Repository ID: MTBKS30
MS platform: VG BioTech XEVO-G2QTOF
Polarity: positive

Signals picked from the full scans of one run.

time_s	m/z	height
212	119.051	3.0e2
212	119.045	1.9e2
235	303.050	9.0e2
236	611.157	1.4e2
245	303.049	2.4e3
246	153.014	7.3e1
255	551.105	1.2e2
270	630.199	7.0e2
270	509.186	4.5e2
275	122.025	1.3e2
279	171.082	4.3e1
280	465.193	5.4e1
280	632.220	1.3e3
280	631.196	1.6e2
284	509.190	7.2e1
288	122.027	3.2e2
288	631.204	9.6e1
288	649.215	2.1e3
288	648.212	1.5e3
288	528.197	2.2e2
288	492.179	1.2e2
288	499.198	9.3e1
288	510.183	5.1e2
294	122.024	1.8e2
301	491.168	2.0e2
303	527.190	7.1e2
303	509.180	6.0e2
303	510.181	3.7e2
316	493.182	3.9e2
319	494.186	6.9e1
322	511.197	4.3e2
322	173.094	7.1e1
324	527.195	9.3e2
325	509.183	3.7e2
325	510.194	9.1e1
326	463.177	4.2e1
327	626.165	2.2e2
327	431.167	5.2e1
327	626.175	2.5e2
327	499.198	1.9e2
329	413.160	7.0e1
330	607.141	1.3e2
330	481.183	8.6e1
330	500.190	7.0e1
333	509.177	1.5e2
333	625.136	1.2e2
341	510.189	1.8e2
342	481.196	2.7e1
342	492.164	3.9e1
342	481.169	3.9e1
343	509.180	1.1e3
343	527.178	2.1e2
343	527.197	3.8e2
343	491.168	2.2e2
343	463.176	1.5e2
343	530.199	1.7e2
350	484.198	3.0e2
351	483.201	1.4e3
351	465.193	1.5e2
362	491.171	6.3e2
362	492.163	2.8e2
383	545.219	8.1e1
389	419.263	6.7e1
397	159.076	7.7e1
398	493.186	9.8e2
398	161.096	4.0e1
398	494.210	1.3e2
398	145.065	9.5e1
398	475.169	7.7e1
417	675.270	2.9e2
464	511.192	9.2e2
464	1021.384	7.3e2
684	547.273	9.6e2
685	608.295	8.7e3
685	607.292	6.2e3
695	765.520	4.8e2
697	766.532	1.3e2
708	147.928	1.7e2
738	149.930	1.7e2
748	147.931	1.4e2
761	147.931	1.8e2
804	97.970	1.3e2
806	96.961	5.9e1
808	97.966	2.6e2
811	141.960	5.5e1
817	97.969	1.4e2
820	97.965	9.1e1
830	97.969	1.7e2
830	141.959	1.2e2
834	97.972	1.6e2
840	97.968	1.7e2
840	141.955	7.2e1
856	97.965	5.9e1
858	141.959	7.9e1
864	141.955	7.0e1
873	141.957	8.4e1
882	97.969	1.2e2
885	141.959	7.5e1
890	141.963	6.4e1
896	97.969	7.5e1
